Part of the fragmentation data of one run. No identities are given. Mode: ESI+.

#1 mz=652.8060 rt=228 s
strong (>30%): 652.807
medium (5-30%): 545.211 544.209 387.160 344.120 244.129 226.119 147.111 129.103
weak (<5%): 258.142 227.118 213.088 203.082 201.086

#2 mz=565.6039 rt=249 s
strong (>30%): 565.605 129.102
medium (5-30%): 415.183 409.210 391.196 262.139 244.130 243.135 240.133 226.118 213.088 185.090 147.113 102.055

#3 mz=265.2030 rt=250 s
strong (>30%): 265.204 244.181
medium (5-30%): 256.198 235.175 207.160 206.168 198.155
weak (<5%): 215.177 214.171 205.162 145.097 126.090 112.112 105.072

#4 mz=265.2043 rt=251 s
strong (>30%): 265.204 244.180
medium (5-30%): 256.198 235.174 207.161 198.156
weak (<5%): 245.182 214.168 206.171 205.164 161.131

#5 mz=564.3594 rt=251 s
strong (>30%): 564.358 547.333 129.102
medium (5-30%): 549.342 548.334 262.140 240.133 226.119 213.090 209.090 177.113 147.112 133.085 120.083

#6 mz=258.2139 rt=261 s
strong (>30%): 258.214
medium (5-30%): 167.087
weak (<5%): 249.205 171.120 100.113

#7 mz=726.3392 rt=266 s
strong (>30%): 726.340 129.102
medium (5-30%): 723.852 544.204 516.216 423.224 415.167 294.181 244.127 240.135 226.119 130.107
weak (<5%): 332.128 213.084

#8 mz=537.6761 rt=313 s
strong (>30%): 143.082
medium (5-30%): 531.999 526.652 519.177 518.172 398.074 302.117 230.148 221.137 177.111 160.043 144.082 133.085 115.052

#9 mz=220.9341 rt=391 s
strong (>30%): 149.025
medium (5-30%): 177.055 121.028

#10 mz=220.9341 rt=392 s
strong (>30%): 149.024
medium (5-30%): 177.055 121.028

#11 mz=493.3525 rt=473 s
strong (>30%): 184.074
medium (5-30%): 478.329 313.273 166.062 125.000 104.109
weak (<5%): 185.077

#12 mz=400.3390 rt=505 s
strong (>30%): 400.338
medium (5-30%): 398.321
weak (<5%): 341.273

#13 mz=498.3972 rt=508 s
strong (>30%): 498.396 481.370
medium (5-30%): 483.372 482.373 327.198 287.257 243.232 177.112 133.085
weak (<5%): 328.206 284.166 221.138 199.207

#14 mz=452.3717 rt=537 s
strong (>30%): 332.332 326.377 158.963
medium (5-30%): 452.375 426.353 414.354 372.346 341.306 327.380 288.925 230.138 220.933 207.124 107.968

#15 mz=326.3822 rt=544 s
strong (>30%): 326.381 186.224
medium (5-30%): 187.226 184.207

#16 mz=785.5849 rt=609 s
strong (>30%): 184.073
medium (5-30%): 785.582 783.573 782.561 781.553
weak (<5%): 185.076 146.981 125.000

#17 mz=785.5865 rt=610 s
strong (>30%): 184.075
medium (5-30%): 785.590 783.576 782.566 781.559 185.076
weak (<5%): 146.983

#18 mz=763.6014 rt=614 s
strong (>30%): 184.073
medium (5-30%): 760.572 759.568 185.076
weak (<5%): 761.578 186.077 125.000

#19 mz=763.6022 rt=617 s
strong (>30%): 184.074
medium (5-30%): 761.582 760.578 759.571 186.077 185.077
weak (<5%): 577.512

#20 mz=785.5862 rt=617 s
strong (>30%): 184.074
medium (5-30%): 785.586 783.565 782.563 185.077 125.000
weak (<5%): 781.557

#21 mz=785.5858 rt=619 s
strong (>30%): 184.074
medium (5-30%): 785.592 783.568 782.566 185.078
weak (<5%): 781.557

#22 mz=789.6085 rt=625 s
strong (>30%): 785.591 184.071
medium (5-30%): 787.670 787.600 786.583 730.480 605.541 186.077 185.078 146.984 124.999

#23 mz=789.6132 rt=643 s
strong (>30%): 184.074
medium (5-30%): 789.623 787.672 786.595 785.585 729.493 605.483 186.081 185.076 146.983
weak (<5%): 787.590 729.475

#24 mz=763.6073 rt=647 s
strong (>30%): 184.075
medium (5-30%): 760.576 759.573 185.078 125.000
weak (<5%): 761.582 186.078

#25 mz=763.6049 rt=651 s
strong (>30%): 184.074
medium (5-30%): 761.580 760.575 759.574 185.076
weak (<5%): 763.604

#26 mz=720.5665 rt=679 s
strong (>30%): 184.073
medium (5-30%): 717.555 185.080 124.998
weak (<5%): 577.521

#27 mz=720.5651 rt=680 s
strong (>30%): 184.073
medium (5-30%): 720.562 717.568 716.553 185.075 125.001
weak (<5%): 577.509

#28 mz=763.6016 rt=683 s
strong (>30%): 184.073
medium (5-30%): 763.602 760.575 759.569 185.075

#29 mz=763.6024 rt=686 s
strong (>30%): 184.074
medium (5-30%): 763.604 760.573 759.571 185.078
weak (<5%): 761.583 186.077

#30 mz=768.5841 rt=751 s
strong (>30%): 184.073
medium (5-30%): 768.583 185.077
weak (<5%): 575.494

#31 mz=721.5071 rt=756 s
strong (>30%): 184.074
medium (5-30%): 719.576 718.577 577.531 549.500 185.075
weak (<5%): 721.503 495.254

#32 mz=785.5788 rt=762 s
strong (>30%): 184.073
medium (5-30%): 782.565 599.503
weak (<5%): 783.575 185.078

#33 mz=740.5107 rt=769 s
strong (>30%): 736.570 549.489 184.072
medium (5-30%): 738.582 737.574 599.503 550.485 313.272 186.076 185.076 124.996
weak (<5%): 740.516

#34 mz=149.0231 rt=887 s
strong (>30%): 149.020 145.955 143.995 143.959 143.052 141.958 139.985 135.004 125.988 124.087 110.013 107.966 97.970

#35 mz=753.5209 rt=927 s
strong (>30%): 184.072
medium (5-30%): 697.482 551.494 185.074 146.981
weak (<5%): 753.512 547.462

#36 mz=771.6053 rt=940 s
strong (>30%): 184.074
medium (5-30%): 771.612 769.593 768.591 725.558 627.539 626.542 578.522 185.080 146.982 125.002

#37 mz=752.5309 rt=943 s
strong (>30%): 184.074
medium (5-30%): 146.982
weak (<5%): 750.549 749.628 386.277 385.265

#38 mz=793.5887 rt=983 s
strong (>30%): 184.074
medium (5-30%): 793.591 734.557 606.567 605.544 603.519 339.291 185.074 125.001
weak (<5%): 790.569

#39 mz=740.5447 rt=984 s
strong (>30%): 601.518 184.074
medium (5-30%): 737.582 736.570 602.525 552.510 551.505 186.078 185.075

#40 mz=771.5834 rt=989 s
strong (>30%): 184.074
medium (5-30%): 771.577 768.580 756.549 185.075 125.001
weak (<5%): 186.076

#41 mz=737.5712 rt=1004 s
strong (>30%): 734.566 184.074
medium (5-30%): 735.569 733.557 185.075

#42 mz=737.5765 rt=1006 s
strong (>30%): 184.074
medium (5-30%): 735.568 734.566 733.554 185.077
weak (<5%): 125.000

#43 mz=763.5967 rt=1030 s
strong (>30%): 760.582 184.074
medium (5-30%): 761.588 759.572 185.077

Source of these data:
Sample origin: Homo sapiens
Instrument: maXis
Sample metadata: clinical group: cystic fibrosis; material: lung tissue; extract: ethyl acetate:methanol:water 2:2:1
Title: Cystic Fibrosis Human lung tissue
